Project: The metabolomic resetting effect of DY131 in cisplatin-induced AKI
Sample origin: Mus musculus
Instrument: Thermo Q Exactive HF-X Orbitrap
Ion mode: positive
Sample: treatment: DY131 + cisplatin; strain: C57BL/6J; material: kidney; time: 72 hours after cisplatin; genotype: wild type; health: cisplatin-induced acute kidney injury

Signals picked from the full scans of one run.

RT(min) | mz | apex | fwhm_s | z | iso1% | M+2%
4.51 | 650.4 | 6.4e4 | 9 | - | - | -
4.51 | 808.6 | 5.2e4 | 7 | - | - | -
4.51 | 302.1 | 4.9e4 | 8 | - | - | -
4.51 | 541.3 | 4.3e4 | 4 | - | - | -
4.51 | 818.6 | 3.3e4 | 7 | - | - | -
4.51 | 234.2 | 2.8e4 | 8 | - | - | -
4.51 | 318.1 | 2.5e4 | 8 | - | - | -
4.51 | 834.6 | 2.0e4 | 10 | - | - | -
4.51 | 250.1 | 1.1e4 | 9 | - | - | -
4.52 | 498.3 | 1.9e5 | 4 | 1 | 27 | -
4.52 | 664.4 | 1.5e5 | 13 | 1 | 31 | -
4.52 | 664.7 | 1.2e5 | 10 | - | - | -
4.52 | 1009.6 | 9.4e4 | 11 | 1 | 59 | -
4.52 | 665.1 | 8.0e4 | 9 | - | - | -
4.52 | 673.7 | 2.8e4 | 10 | - | - | -
4.54 | 679.4 | 2.0e5 | 9 | - | - | -
4.54 | 1031.6 | 8.2e4 | 10 | 1 | 65 | -
4.54 | 621.3 | 5.5e4 | 5 | - | - | -
4.54 | 702.7 | 3.8e4 | 8 | - | - | -
4.54 | 688.1 | 3.2e4 | 11 | - | - | -
4.54 | 260.0 | 2.2e4 | 13 | - | - | -
4.55 | 694.1 | 2.7e5 | 11 | - | - | -
4.55 | 679.1 | 1.9e5 | 11 | - | - | -
4.55 | 694.4 | 1.7e5 | 11 | - | - | -
4.55 | 1010.1 | 7.9e4 | 12 | 1 | 46 | -
4.55 | 623.3 | 6.8e4 | 4 | - | - | -
4.55 | 256.3 | 4.7e4 | 27 | - | - | -
4.55 | 565.3 | 3.6e4 | 6 | - | - | -
4.55 | 658.7 | 2.8e4 | 6 | - | - | -
4.55 | 300.2 | 1.6e4 | 5 | - | - | -
4.57 | 723.1 | 3.6e5 | 12 | 1 | 31 | -
4.57 | 708.4 | 2.8e5 | 13 | 1 | 37 | -
4.57 | 708.8 | 2.8e5 | 13 | - | - | -
4.57 | 693.7 | 2.3e5 | 11 | - | - | -
4.57 | 679.7 | 1.1e5 | 11 | - | - | -
4.57 | 1032.1 | 1.0e5 | 10 | - | - | -
4.57 | 703.1 | 5.1e4 | 14 | - | - | -
4.57 | 419.3 | 3.1e4 | 23 | - | - | -
4.58 | 723.4 | 3.5e5 | 12 | - | - | -
4.58 | 723.8 | 2.5e5 | 11 | - | - | -
4.58 | 717.4 | 3.4e4 | 10 | - | - | -
4.58 | 105.0 | 3.1e4 | 29 | - | - | -
4.58 | 227.2 | 2.0e4 | 13 | - | - | -
4.60 | 737.8 | 3.5e5 | 14 | 1 | 36 | -
4.60 | 738.4 | 2.5e5 | 14 | - | - | -
4.60 | 302.2 | 2.3e5 | 5 | - | - | -
4.60 | 206.1 | 1.9e5 | 18 | - | - | -
4.60 | 140.0 | 1.7e5 | 19 | - | - | -
4.60 | 185.0 | 6.0e4 | 17 | - | - | -
4.60 | 238.1 | 4.6e4 | 9 | - | - | -
4.60 | 168.1 | 2.1e4 | 5 | - | - | -
4.60 | 239.0 | 1.5e4 | 6 | - | - | -
4.62 | 752.8 | 3.8e5 | 13 | - | - | -
4.62 | 752.4 | 3.7e5 | 13 | 1 | 34 | -
4.62 | 244.1 | 2.6e5 | 5 | - | - | -
4.62 | 753.1 | 2.5e5 | 13 | - | - | -
4.62 | 313.3 | 1.1e5 | 4 | - | - | -
4.62 | 555.3 | 1.0e5 | 3 | - | - | -
4.62 | 573.3 | 8.6e4 | 5 | - | - | -
4.62 | 694.8 | 8.4e4 | 15 | - | - | -
4.62 | 760.6 | 4.3e4 | 14 | - | - | -
4.62 | 195.0 | 4.3e4 | 16 | - | - | -
4.62 | 759.5 | 4.2e4 | 17 | - | - | -
4.62 | 744.8 | 3.7e4 | 5 | - | - | -
4.62 | 630.4 | 2.8e4 | 4 | - | - | -
4.63 | 768.1 | 1.7e5 | 12 | - | - | -
4.63 | 709.1 | 1.6e5 | 14 | - | - | -
4.63 | 224.1 | 1.6e5 | 9 | - | - | -
4.63 | 264.1 | 9.2e4 | 12 | - | - | -
4.63 | 191.1 | 4.5e4 | 8 | - | - | -
4.63 | 774.8 | 1.9e4 | 5 | - | - | -
4.63 | 536.2 | 1.7e4 | 10 | - | - | -
4.63 | 72.0 | 9.9e3 | 5 | - | - | -
4.65 | 182.0 | 1.6e5 | 19 | - | - | -
4.65 | 559.3 | 5.1e4 | 4 | - | - | -
4.65 | 680.4 | 4.0e4 | 6 | - | - | -
4.65 | 776.5 | 3.3e4 | 5 | - | - | -
4.65 | 1033.6 | 3.3e4 | 4 | - | - | -
4.65 | 625.4 | 2.7e4 | 4 | - | - | -
4.65 | 386.1 | 1.6e4 | 12 | - | - | -
4.66 | 695.1 | 6.6e4 | 9 | - | - | -
4.66 | 77.0 | 6.0e4 | 4 | - | - | -
4.66 | 1011.6 | 2.4e4 | 9 | - | - | -
4.66 | 645.3 | 2.4e4 | 6 | - | - | -
4.68 | 256.1 | 1.5e5 | 6 | 1 | 22 | -
4.68 | 710.1 | 9.2e4 | 5 | - | - | -
4.68 | 225.0 | 6.5e4 | 14 | - | - | -
4.68 | 695.4 | 5.1e4 | 8 | - | - | -
4.68 | 623.3 | 4.0e4 | 4 | - | - | -
4.68 | 219.1 | 3.7e4 | 6 | - | - | -
4.70 | 767.8 | 2.9e5 | 13 | - | - | -
4.70 | 724.4 | 1.3e5 | 6 | - | - | -
4.70 | 709.8 | 1.2e5 | 5 | - | - | -
4.70 | 761.8 | 4.2e4 | 10 | - | - | -
4.70 | 732.1 | 3.0e4 | 12 | - | - | -
4.71 | 782.5 | 3.3e5 | 12 | - | - | -
4.71 | 753.8 | 2.3e5 | 5 | - | - | -
4.71 | 739.5 | 1.9e5 | 5 | - | - | -
4.71 | 739.1 | 1.7e5 | 6 | - | - | -
4.71 | 199.0 | 1.4e5 | 18 | - | - | -
